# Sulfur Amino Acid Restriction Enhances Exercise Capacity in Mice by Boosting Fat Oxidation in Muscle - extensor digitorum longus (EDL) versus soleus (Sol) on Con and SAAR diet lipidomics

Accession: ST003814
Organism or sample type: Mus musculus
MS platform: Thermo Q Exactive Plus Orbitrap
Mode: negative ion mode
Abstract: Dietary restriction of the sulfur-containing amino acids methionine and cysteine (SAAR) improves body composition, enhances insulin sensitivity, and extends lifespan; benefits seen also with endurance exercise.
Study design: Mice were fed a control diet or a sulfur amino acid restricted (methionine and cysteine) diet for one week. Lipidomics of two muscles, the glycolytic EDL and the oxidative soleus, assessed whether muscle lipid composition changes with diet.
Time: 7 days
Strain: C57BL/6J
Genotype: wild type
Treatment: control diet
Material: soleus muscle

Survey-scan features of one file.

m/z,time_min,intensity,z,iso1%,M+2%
423.312,8.02,1.6e4,-,-,-
417.211,8.05,1.6e5,1,27,-
615.297,8.05,1.3e5,1,41,-
398.328,8.05,1.0e5,1,24,-
293.213,8.05,1.0e5,1,21,-
540.352,8.05,1.0e5,1,31,-
414.359,8.05,8.4e4,1,28,-
622.356,8.05,3.3e4,-,-,-
354.338,8.05,3.0e4,-,-,-
454.291,8.05,2.4e4,-,-,-
532.365,8.05,2.3e4,-,-,-
413.328,8.05,2.0e4,-,-,-
341.213,8.07,4.2e4,-,-,-
478.054,8.07,4.0e4,-,-,-
281.132,8.07,3.8e4,-,-,-
480.051,8.07,3.6e4,-,-,-
329.249,8.07,3.6e4,-,-,-
399.216,8.07,3.3e4,-,-,-
427.343,8.07,1.8e4,-,-,-
223.098,8.07,1.6e4,-,-,-
341.270,8.09,1.4e5,1,22,-
519.297,8.09,9.4e4,1,32,-
525.380,8.09,2.2e4,-,-,-
302.940,8.09,1.3e4,-,-,-
425.328,8.12,9.7e4,1,25,-
363.222,8.12,6.7e4,-,-,-
476.279,8.12,5.9e4,-,-,-
327.161,8.12,3.0e4,-,-,-
503.324,8.12,2.1e4,-,-,-
273.092,8.12,2.1e4,-,-,-
743.381,8.14,1.3e5,1,50,14
500.279,8.14,1.1e5,1,22,-
603.370,8.14,8.9e4,1,38,-
497.319,8.14,5.8e4,-,-,-
606.282,8.14,2.7e4,-,-,-
305.249,8.14,2.6e4,-,-,-
685.370,8.14,2.4e4,-,-,-
319.192,8.14,2.2e4,-,-,-
392.258,8.14,2.2e4,-,-,-
799.010,8.14,2.1e4,-,-,-
490.995,8.14,1.5e4,-,-,-
713.507,8.17,3.1e4,-,-,-
694.395,8.17,1.9e4,-,-,-
327.197,8.19,1.6e5,1,23,-
397.333,8.19,6.7e4,-,-,-
419.051,8.19,3.0e4,-,-,-
431.228,8.19,2.8e4,-,-,-
309.146,8.19,2.3e4,-,-,-
248.080,8.19,2.1e4,-,-,-
297.171,8.19,2.0e4,-,-,-
409.296,8.19,1.7e4,-,-,-
377.270,8.19,1.6e4,-,-,-
230.980,8.19,1.5e4,-,-,-
243.197,8.22,1.3e5,-,-,-
353.216,8.22,1.2e5,1,23,-
508.261,8.22,5.1e4,-,-,-
773.392,8.22,3.8e4,-,-,-
271.220,8.22,3.0e4,-,-,-
628.363,8.22,3.0e4,-,-,-
519.348,8.22,2.7e4,-,-,-
404.105,8.22,2.6e4,-,-,-
278.148,8.22,2.1e4,-,-,-
719.344,8.22,1.9e4,-,-,-
289.130,8.22,1.4e4,-,-,-
566.368,8.24,1.1e5,1,33,-
424.344,8.24,9.0e4,1,32,-
685.397,8.24,8.2e4,1,49,-
440.375,8.24,5.9e4,-,-,-
238.985,8.24,3.5e4,-,-,-
363.253,8.24,3.4e4,-,-,-
489.278,8.24,3.3e4,-,-,-
648.372,8.24,3.3e4,-,-,-
594.341,8.24,2.9e4,-,-,-
249.186,8.24,2.2e4,-,-,-
380.354,8.24,1.8e4,-,-,-
397.200,8.24,1.8e4,-,-,-
413.155,8.24,1.6e4,-,-,-
381.247,8.24,1.6e4,-,-,-
552.274,8.26,1.1e5,-,-,-
325.275,8.26,9.5e4,1,21,-
309.244,8.26,6.6e4,-,-,-
638.369,8.26,6.2e4,-,-,-
236.988,8.26,5.6e4,-,-,-
421.181,8.26,5.2e4,1,36,-
528.274,8.26,4.3e4,-,-,-
502.375,8.26,1.8e4,-,-,-
339.158,8.29,6.5e4,-,-,-
604.363,8.29,4.3e4,-,-,-
494.030,8.29,3.2e4,-,-,-
492.033,8.29,2.9e4,-,-,-
430.390,8.29,2.8e4,-,-,-
687.412,8.29,2.5e4,-,-,-
803.438,8.31,9.3e4,1,49,-
771.549,8.31,2.3e4,-,-,-
665.356,8.31,2.3e4,-,-,-
439.343,8.31,2.2e4,-,-,-
281.140,8.31,1.6e4,-,-,-
487.307,8.31,1.6e4,-,-,-
476.096,8.31,1.6e4,-,-,-
221.889,8.31,1.5e4,-,-,-
315.254,8.34,1.8e5,1,22,-
346.145,8.34,4.8e4,-,-,-
526.293,8.34,3.4e4,-,-,-
325.166,8.34,2.6e4,-,-,-
355.204,8.34,2.5e4,-,-,-
245.895,8.34,1.8e4,-,-,-
444.985,8.34,1.6e4,-,-,-
371.172,8.34,1.6e4,-,-,-
237.114,8.34,1.6e4,-,-,-
540.331,8.36,6.0e4,1,32,-
211.171,8.36,5.5e4,-,-,-
612.306,8.36,5.3e4,-,-,-
331.228,8.36,2.5e4,-,-,-
234.150,8.36,1.8e4,-,-,-
514.325,8.36,1.8e4,-,-,-
314.881,8.36,1.5e4,-,-,-
233.979,8.36,1.5e4,-,-,-
530.302,8.39,1.6e5,1,28,33
718.353,8.39,9.4e4,1,40,-
307.228,8.39,6.9e4,-,-,-
557.321,8.39,4.9e4,-,-,-
413.328,8.39,3.4e4,-,-,-
800.357,8.39,3.3e4,-,-,-
407.317,8.39,2.8e4,-,-,-
314.115,8.39,2.6e4,-,-,-
694.309,8.39,2.3e4,-,-,-
293.140,8.39,2.0e4,-,-,-
412.162,8.39,1.9e4,-,-,-
455.266,8.39,1.9e4,-,-,-
289.993,8.39,1.6e4,-,-,-
240.059,8.41,1.4e5,-,-,-
277.166,8.41,6.6e4,-,-,-
405.187,8.41,5.5e4,1,36,-
445.296,8.41,5.2e4,-,-,-
568.119,8.41,4.4e4,-,-,-
521.134,8.41,4.2e4,-,-,-
501.087,8.41,3.9e4,-,-,-
284.231,8.41,3.9e4,-,-,-
524.112,8.41,3.8e4,-,-,-
435.297,8.41,2.2e4,-,-,-
423.348,8.41,2.1e4,-,-,-
262.856,8.41,2.0e4,-,-,-
511.401,8.41,1.9e4,-,-,-
312.263,8.41,1.9e4,-,-,-
231.124,8.41,1.7e4,-,-,-
287.150,8.41,1.6e4,-,-,-
214.153,8.41,1.4e4,-,-,-
389.182,8.41,1.4e4,-,-,-
424.178,8.41,1.3e4,-,-,-
337.275,8.43,7.1e4,-,-,-
365.237,8.43,5.0e4,-,-,-
395.317,8.43,4.5e4,-,-,-
411.348,8.43,3.3e4,-,-,-
427.343,8.43,3.2e4,-,-,-
664.384,8.43,3.1e4,-,-,-
490.018,8.43,2.3e4,-,-,-
423.222,8.43,1.6e4,-,-,-
297.823,8.43,1.6e4,-,-,-
396.147,8.43,1.5e4,-,-,-
285.098,8.43,1.5e4,-,-,-
323.151,8.43,1.4e4,-,-,-
235.171,8.46,9.6e4,-,-,-
548.417,8.46,3.1e4,-,-,-
489.261,8.46,2.9e4,-,-,-
399.276,8.48,5.6e4,-,-,-
307.265,8.48,5.6e4,-,-,-
341.307,8.48,4.4e4,-,-,-
441.359,8.48,2.8e4,-,-,-
510.380,8.48,2.7e4,-,-,-
341.213,8.48,2.4e4,-,-,-
778.596,8.51,3.2e4,-,-,-
345.244,8.51,2.5e4,-,-,-
433.281,8.51,2.4e4,-,-,-
426.322,8.51,2.0e4,-,-,-
437.364,8.51,2.0e4,-,-,-
428.338,8.51,1.9e4,-,-,-
717.612,8.51,1.3e4,-,-,-
220.873,8.51,1.3e4,-,-,-
345.208,8.53,6.2e4,1,26,-
775.622,8.53,6.2e4,-,-,-
421.294,8.53,3.4e4,-,-,-
409.263,8.53,3.1e4,-,-,-
687.412,8.53,3.0e4,-,-,-
430.054,8.53,2.9e4,-,-,-
432.051,8.53,2.8e4,-,-,-
453.359,8.53,2.2e4,-,-,-
412.343,8.53,1.7e4,-,-,-
407.281,8.53,1.7e4,-,-,-
251.166,8.53,1.5e4,-,-,-
662.367,8.56,3.2e4,-,-,-
751.577,8.58,2.6e4,-,-,-
506.326,8.58,2.5e4,-,-,-
410.337,8.58,2.4e4,-,-,-
437.291,8.58,1.6e4,-,-,-
960.547,8.58,1.6e4,-,-,-
409.297,8.58,1.6e4,-,-,-
369.302,8.61,1.9e5,1,25,-
420.289,8.61,3.6e4,-,-,-
351.291,8.61,1.7e4,-,-,-
460.284,8.61,1.7e4,-,-,-
459.089,8.61,1.4e4,-,-,-
707.959,8.61,1.3e4,-,-,-
245.984,8.61,1.3e4,-,-,-
276.943,8.61,1.2e4,-,-,-
373.011,8.61,1.2e4,-,-,-
321.244,8.63,9.9e4,1,20,-
291.197,8.63,2.2e4,-,-,-
258.216,8.63,1.6e4,-,-,-
297.081,8.63,1.4e4,-,-,-
415.198,8.63,1.0e4,-,-,-
409.333,8.66,9.5e4,-,-,-
650.950,8.66,1.7e4,-,-,-
341.207,8.66,1.3e4,-,-,-
562.316,8.66,1.2e4,-,-,-
264.161,8.68,1.0e5,-,-,-
205.160,8.68,6.5e4,-,-,-
355.322,8.68,2.5e4,-,-,-
478.294,8.71,8.7e4,1,24,-
538.352,8.71,4.8e4,-,-,-
402.323,8.71,4.2e4,-,-,-
333.244,8.71,2.8e4,-,-,-
483.297,8.71,1.6e4,-,-,-
353.307,8.73,1.6e5,1,27,-
223.171,8.73,5.3e4,-,-,-
540.368,8.73,4.7e4,1,37,-
276.161,8.73,2.5e4,-,-,-
343.228,8.73,2.0e4,-,-,-
646.954,8.73,1.5e4,-,-,-
568.363,8.76,9.1e4,1,34,-
333.221,8.76,5.8e4,-,-,-
353.174,8.76,2.8e4,-,-,-
355.229,8.76,2.4e4,-,-,-
383.317,8.78,7.3e4,1,25,-
497.386,8.78,4.4e4,1,27,-
380.224,8.78,3.6e4,-,-,-
382.224,8.78,2.8e4,-,-,-
285.271,8.78,2.7e4,-,-,-
275.166,8.78,2.0e4,-,-,-
423.349,8.78,1.9e4,-,-,-
381.302,8.78,1.7e4,-,-,-
681.980,8.78,1.7e4,-,-,-
335.217,8.78,1.3e4,-,-,-
648.954,8.78,1.3e4,-,-,-
961.549,8.78,1.2e4,-,-,-
295.191,8.78,1.2e4,-,-,-
486.381,8.81,1.4e5,1,31,-
377.234,8.81,9.1e4,1,22,-
351.216,8.81,6.1e4,-,-,-
467.375,8.81,4.8e4,-,-,-
391.253,8.81,4.7e4,-,-,-
200.174,8.81,3.7e4,-,-,-
460.083,8.81,3.4e4,-,-,-
223.021,8.81,2.8e4,-,-,-
429.286,8.81,2.0e4,-,-,-
221.889,8.81,1.8e4,-,-,-
369.197,8.81,1.5e4,-,-,-
237.186,8.83,5.8e4,-,-,-
430.054,8.83,4.3e4,-,-,-
432.051,8.83,4.0e4,-,-,-
458.086,8.83,4.0e4,-,-,-
426.359,8.83,2.6e4,-,-,-
225.223,8.83,2.3e4,-,-,-
675.990,8.83,2.1e4,-,-,-
950.490,8.83,1.9e4,-,-,-
568.384,8.83,1.9e4,-,-,-
724.406,8.83,1.8e4,-,-,-
479.256,8.83,1.7e4,-,-,-
496.060,8.83,1.4e4,-,-,-
355.177,8.83,1.4e4,-,-,-
704.964,8.83,1.3e4,-,-,-
463.234,8.83,1.3e4,-,-,-
374.222,8.83,1.1e4,-,-,-
386.092,8.85,6.7e4,1,23,40
316.148,8.85,4.2e4,-,-,-
397.296,8.85,1.4e4,-,-,-
546.933,8.85,1.3e4,-,-,-
384.943,8.85,1.1e4,-,-,-
436.284,8.88,1.4e5,1,25,-
439.380,8.88,2.8e4,-,-,-
278.177,8.88,2.2e4,-,-,-
606.379,8.88,1.5e4,-,-,-
219.892,8.88,1.2e4,-,-,-
343.177,8.88,1.1e4,-,-,-
687.971,8.88,1.1e4,-,-,-
461.239,8.88,1.1e4,-,-,-
504.266,8.90,9.2e4,1,38,-
540.244,8.90,4.9e4,1,47,-
567.262,8.90,4.0e4,1,49,-
918.499,8.90,1.5e4,-,-,-
755.654,8.90,1.5e4,-,-,-
229.072,8.90,1.2e4,-,-,-
388.156,8.93,5.4e4,1,28,-
312.255,8.93,1.7e4,-,-,-
401.219,8.93,1.2e4,-,-,-
441.323,8.93,1.1e4,-,-,-
435.312,8.95,3.0e4,-,-,-
355.204,8.95,2.0e4,-,-,-
297.171,8.95,1.7e4,-,-,-
269.838,8.95,1.7e4,-,-,-
429.334,8.95,1.2e4,-,-,-
275.150,8.95,1.2e4,-,-,-
777.628,8.95,1.2e4,-,-,-
291.197,8.95,1.2e4,-,-,-
267.846,8.95,1.1e4,-,-,-
309.280,8.98,1.3e5,1,20,-
553.876,8.98,1.2e5,-,-,-
512.396,8.98,6.4e4,1,32,-
553.912,8.98,3.9e4,-,-,-
451.844,8.98,3.4e4,-,-,-
527.256,8.98,1.5e4,-,-,-
250.153,8.98,1.3e4,-,-,-
200.950,8.98,1.1e4,-,-,-
507.085,9.00,1.5e5,1,39,25
447.065,9.00,5.5e4,1,36,-
289.218,9.00,2.1e4,-,-,-
622.374,9.00,2.0e4,-,-,-
249.186,9.00,1.8e4,-,-,-
223.098,9.00,1.6e4,-,-,-
267.160,9.00,1.1e4,-,-,-
323.260,9.03,3.9e4,-,-,-
298.047,9.03,3.4e4,-,-,-
671.418,9.03,2.3e4,-,-,-
299.044,9.03,2.3e4,-,-,-
615.119,9.03,2.1e4,-,-,-
397.333,9.03,2.0e4,-,-,-
322.247,9.03,1.4e4,-,-,-
297.048,9.05,1.7e5,-,-,-
598.131,9.05,1.5e5,1,48,33
240.059,9.05,9.6e4,-,-,-
315.197,9.05,8.8e4,-,-,-
642.139,9.05,6.3e4,1,50,33
314.078,9.05,5.3e4,-,-,-
685.396,9.05,5.2e4,1,44,-
461.268,9.05,4.6e4,-,-,-
355.286,9.05,4.2e4,-,-,-
488.287,9.05,3.7e4,-,-,-
396.093,9.05,3.2e4,-,-,-
315.075,9.05,3.2e4,-,-,-
581.141,9.05,3.1e4,-,-,-
595.154,9.05,3.1e4,-,-,-
660.001,9.05,2.3e4,-,-,-
398.090,9.05,1.9e4,-,-,-
551.033,9.05,1.7e4,-,-,-
641.142,9.05,1.4e4,-,-,-
445.245,9.05,1.2e4,-,-,-
449.328,9.08,1.3e5,1,34,-
367.322,9.08,4.8e4,1,27,-
666.400,9.08,4.1e4,-,-,-
353.232,9.08,3.8e4,-,-,-
343.228,9.08,2.1e4,-,-,-
327.291,9.08,2.1e4,-,-,-
463.267,9.08,2.0e4,-,-,-
280.237,9.08,1.4e4,-,-,-
451.342,9.08,1.2e4,-,-,-
462.300,9.10,1.1e5,1,23,-
580.326,9.10,1.7e4,-,-,-
286.190,9.10,1.2e4,-,-,-
207.066,9.10,1.0e4,-,-,-
652.384,9.13,5.7e4,-,-,-
439.380,9.15,2.3e4,-,-,-
405.268,9.15,1.8e4,-,-,-
425.292,9.15,1.6e4,-,-,-
357.156,9.15,1.6e4,-,-,-
481.390,9.15,1.5e4,-,-,-
302.940,9.15,1.5e4,-,-,-
739.586,9.15,1.4e4,-,-,-
391.286,9.15,1.3e4,-,-,-
437.364,9.18,2.5e4,-,-,-
318.216,9.18,2.2e4,-,-,-
455.375,9.18,1.8e4,-,-,-
238.913,9.18,1.5e4,-,-,-
665.356,9.18,1.4e4,-,-,-
508.342,9.20,1.6e5,1,34,-
558.334,9.20,1.1e5,1,29,31
564.332,9.20,7.5e4,1,32,-
746.385,9.20,6.8e4,1,39,-
243.900,9.20,4.6e4,-,-,-
448.320,9.20,3.7e4,-,-,-
640.338,9.20,3.6e4,-,-,-
568.363,9.20,3.5e4,-,-,-
828.388,9.20,3.2e4,-,-,-
585.352,9.20,3.1e4,-,-,-
469.390,9.20,2.5e4,-,-,-
453.205,9.20,1.9e4,-,-,-
425.219,9.20,1.6e4,-,-,-
286.000,9.20,1.4e4,-,-,-
401.241,9.20,1.4e4,-,-,-
203.905,9.20,1.3e4,-,-,-
525.416,9.20,1.3e4,-,-,-
229.072,9.20,1.2e4,-,-,-
485.397,9.23,4.9e4,1,29,-
692.416,9.23,4.3e4,1,37,-
596.358,9.23,3.3e4,-,-,-
383.354,9.23,2.9e4,-,-,-
326.270,9.23,2.0e4,-,-,-
483.406,9.23,1.9e4,-,-,-
443.302,9.23,1.8e4,-,-,-
453.395,9.23,1.7e4,-,-,-
384.943,9.23,1.6e4,-,-,-
495.406,9.23,1.6e4,-,-,-
